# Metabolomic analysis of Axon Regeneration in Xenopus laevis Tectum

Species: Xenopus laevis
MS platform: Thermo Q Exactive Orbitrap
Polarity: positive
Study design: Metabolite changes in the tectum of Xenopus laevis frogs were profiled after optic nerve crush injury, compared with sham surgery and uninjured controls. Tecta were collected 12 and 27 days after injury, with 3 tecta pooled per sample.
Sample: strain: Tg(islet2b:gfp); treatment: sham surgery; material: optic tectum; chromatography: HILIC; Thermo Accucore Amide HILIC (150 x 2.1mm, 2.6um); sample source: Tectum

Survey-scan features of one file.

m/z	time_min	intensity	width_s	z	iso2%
462.2968	1.95	1.4e5	4	-	-
614.4816	1.95	1.4e5	4	-	-
255.1561	1.95	1.4e5	6	-	-
150.1275	1.95	1.4e5	5	-	-
477.3423	1.95	1.3e5	4	-	-
498.3987	1.95	1.3e5	4	-	-
168.0652	1.95	1.3e5	4	-	-
140.0680	1.95	1.3e5	4	-	-
416.2267	1.95	1.3e5	5	-	-
556.4405	1.95	1.3e5	4	-	-
468.3881	1.95	1.2e5	4	-	-
336.2733	1.95	1.2e5	6	-	-
703.3775	1.95	1.2e5	6	-	-
386.2374	1.95	1.2e5	4	-	-
405.0520	1.95	1.2e5	4	-	-
240.9663	1.95	1.1e5	4	-	-
410.3465	1.95	1.1e5	10	-	-
394.3515	1.95	1.1e5	4	-	-
454.3725	1.95	1.1e5	4	-	-
276.2681	1.95	1.1e5	4	-	-
163.0005	1.95	1.1e5	7	-	-
708.5099	1.95	1.1e5	5	-	-
474.2900	1.95	1.1e5	4	-	-
90.0917	1.95	1.1e5	6	-	-
484.3830	1.95	1.1e5	5	-	-
155.1175	1.95	1.1e5	5	-	-
600.4666	1.95	1.1e5	4	-	-
504.3362	1.95	1.1e5	4	-	-
550.3493	1.95	1.1e5	4	-	-
277.0772	1.95	1.0e5	6	-	-
97.0399	1.95	1.0e5	4	-	-
439.2208	1.95	1.0e5	6	-	-
508.5798	1.95	1.0e5	5	-	-
252.1435	1.95	1.0e5	5	-	-
789.4734	1.95	1.0e5	5	-	-
173.0780	1.95	9.7e4	4	-	-
389.2501	1.95	9.7e4	7	-	-
280.1901	1.95	9.7e4	4	-	-
520.3315	2.04	1.3e6	4	1	-
326.3773	2.04	1.2e6	4	1	-
273.1666	2.04	1.2e6	4	1	-
141.1384	2.04	1.2e6	4	-	-
203.1751	2.04	1.1e6	4	-	-
116.1071	2.04	1.1e6	4	-	-
488.3570	2.04	1.1e6	4	1	-
180.0586	2.04	1.0e6	4	-	-
654.3965	2.04	1.0e6	4	1	26
564.3576	2.04	1.0e6	4	-	-
132.1018	2.04	9.7e5	4	-	-
522.3181	2.04	9.6e5	4	1	40
321.1303	2.04	9.5e5	4	-	-
102.0553	2.04	9.4e5	4	-	-
365.1564	2.04	9.4e5	4	-	-
698.4225	2.04	9.3e5	4	1	29
318.2785	2.04	9.2e5	4	1	-
90.9770	2.04	9.1e5	4	-	-
409.1825	2.04	9.0e5	4	-	-
133.0759	2.04	8.8e5	4	-	-
130.1589	2.04	8.6e5	4	-	-
664.4613	2.04	8.6e5	4	1	2
314.3046	2.04	8.4e5	4	1	-
296.2941	2.04	8.4e5	4	-	-
106.0459	2.04	8.3e5	3	-	-
84.0642	2.04	8.3e5	4	-	-
277.1043	2.04	8.2e5	4	-	-
153.1384	2.04	8.1e5	4	-	-
97.0764	2.04	8.0e5	4	-	-
608.3835	2.04	7.7e5	4	1	-
349.1824	2.04	7.7e5	4	1	-
597.3385	2.04	7.6e5	4	1	-
328.2321	2.04	7.6e5	4	1	25
444.3308	2.04	7.5e5	4	1	-
104.9925	2.04	7.4e5	4	-	-
270.2785	2.04	7.3e5	4	-	-
453.2086	2.04	7.3e5	4	1	-
312.2889	2.04	7.3e5	4	1	-
348.3253	2.04	7.2e5	4	1	-
553.3124	2.04	7.0e5	4	1	-
144.9819	2.04	7.0e5	4	-	-
587.2736	2.04	6.9e5	4	1	42
208.1175	2.04	6.9e5	4	-	-
212.1488	2.04	6.8e5	4	-	-
631.2996	2.04	6.7e5	4	1	37
132.0030	2.04	6.7e5	4	-	-
313.3205	2.04	6.7e5	4	1	-
277.1134	2.04	6.3e5	4	-	-
121.9744	2.04	6.3e5	4	-	-
478.2919	2.04	6.2e5	4	1	32
708.4872	2.04	6.2e5	4	1	-
393.2084	2.04	6.1e5	4	-	-
196.2056	2.04	5.9e5	4	-	-
101.1077	2.04	5.9e5	5	-	-
81.9883	2.04	5.8e5	4	-	-
242.2837	2.04	5.8e5	4	-	-
543.2474	2.04	5.7e5	4	-	-
366.2913	2.04	5.7e5	4	1	29
497.2347	2.04	5.7e5	4	-	-
368.3515	2.04	5.6e5	5	-	-
337.1454	2.04	5.6e5	4	1	-
340.3204	2.04	5.5e5	5	-	-
368.4242	2.04	5.5e5	4	1	-
114.1278	2.04	5.3e5	4	-	-
509.2864	2.04	5.2e5	4	-	-
675.3260	2.04	5.1e5	5	-	-
285.2895	2.04	5.1e5	4	-	-
493.3124	2.04	5.0e5	4	-	-
129.1385	2.04	5.0e5	4	-	-
91.0545	2.04	5.0e5	4	-	-
119.1180	2.04	4.9e5	4	-	-
685.3912	2.04	4.9e5	4	-	-
641.3646	2.04	4.9e5	4	-	-
182.1900	2.04	4.9e5	4	-	-
462.3484	2.04	4.8e5	4	1	40
155.1442	2.04	4.8e5	5	-	-
652.4095	2.04	4.7e5	4	1	-
270.3149	2.04	4.7e5	4	-	-
338.2600	2.04	4.6e5	4	-	-
742.4487	2.04	4.6e5	4	1	27
158.1537	2.04	4.6e5	4	-	-
271.2738	2.04	4.5e5	4	-	-
195.1223	2.04	4.5e5	4	-	-
198.0973	2.04	4.5e5	4	-	-
160.1330	2.04	4.5e5	5	-	-
94.0655	2.04	4.5e5	8	-	-
421.3162	2.04	4.4e5	4	-	-
251.1848	2.04	4.3e5	4	-	-
240.1800	2.04	4.3e5	4	-	-
195.1489	2.04	4.2e5	4	-	-
258.2785	2.04	4.2e5	4	-	-
172.9795	2.04	4.1e5	4	-	-
449.2863	2.04	4.1e5	4	-	-
527.2736	2.04	4.1e5	4	1	-
541.2611	2.04	4.1e5	5	-	-
74.0959	2.04	4.0e5	6	-	-
372.2583	2.04	3.9e5	4	-	-
302.2837	2.04	3.9e5	4	-	-
437.2346	2.04	3.8e5	4	-	-
308.2424	2.04	3.7e5	4	-	-
472.3622	2.04	3.7e5	4	-	-
313.1977	2.04	3.7e5	4	-	-
374.3408	2.04	3.7e5	4	-	-
330.3147	2.04	3.6e5	4	-	-
239.1483	2.04	3.6e5	4	-	-
127.1229	2.04	3.6e5	4	-	-
188.1642	2.04	3.5e5	5	-	-
299.3051	2.04	3.5e5	4	-	-
215.1250	2.04	3.5e5	4	-	-
393.2849	2.04	3.4e5	4	-	-
537.3385	2.04	3.4e5	4	1	-
499.2210	2.04	3.4e5	5	-	-
233.0781	2.04	3.3e5	5	-	-
254.2837	2.04	3.2e5	7	-	-
719.3518	2.04	3.2e5	6	-	-
312.3617	2.04	3.2e5	5	-	-
272.2941	2.04	3.1e5	6	-	-
331.2082	2.04	3.1e5	4	-	-
786.4746	2.04	3.1e5	4	1	-
752.5139	2.04	3.0e5	4	1	-
763.3784	2.04	3.0e5	5	-	-
186.1849	2.04	3.0e5	6	-	-
172.1692	2.04	2.8e5	6	-	-
483.2472	2.04	2.8e5	4	-	-
371.0914	2.04	2.8e5	4	-	-
228.2318	2.04	2.8e5	4	-	-
71.0820	2.04	2.7e5	4	-	-
280.2994	2.04	2.7e5	8	-	-
481.2609	2.04	2.7e5	4	-	-
356.3151	2.04	2.7e5	6	-	-
400.3048	2.04	2.7e5	4	-	-
174.1486	2.04	2.7e5	8	-	-
465.2603	2.04	2.6e5	6	-	-
144.1381	2.04	2.6e5	5	-	-
434.2656	2.04	2.6e5	4	1	-
90.0917	2.04	2.5e5	4	-	-
108.0810	2.04	2.5e5	6	-	-
571.2998	2.04	2.5e5	4	-	-
173.1070	2.04	2.5e5	7	-	-
536.6117	2.04	2.5e5	4	-	-
581.3648	2.04	2.5e5	4	-	-
615.3259	2.04	2.4e5	4	-	-
301.0746	2.04	2.4e5	5	-	-
729.4168	2.04	2.3e5	4	1	-
482.4041	2.04	2.3e5	4	-	-
506.3232	2.04	2.3e5	4	-	-
165.1383	2.04	2.3e5	6	-	-
677.3225	2.04	2.2e5	8	-	-
193.1810	2.04	2.2e5	7	-	-
82.0530	2.04	2.2e5	4	-	-
296.2425	2.04	2.2e5	4	-	-
200.2005	2.04	2.2e5	5	-	-
240.9665	2.04	2.2e5	4	-	-
202.1797	2.04	2.2e5	5	-	-
585.2874	2.04	2.1e5	6	-	-
416.2842	2.04	2.1e5	4	-	-
222.1695	2.04	2.1e5	4	-	-
508.5800	2.04	2.1e5	5	-	-
106.0865	2.04	2.1e5	3	-	-
122.0964	2.04	2.0e5	4	-	-
545.2449	2.04	2.0e5	5	-	-
405.2601	2.04	2.0e5	7	-	-
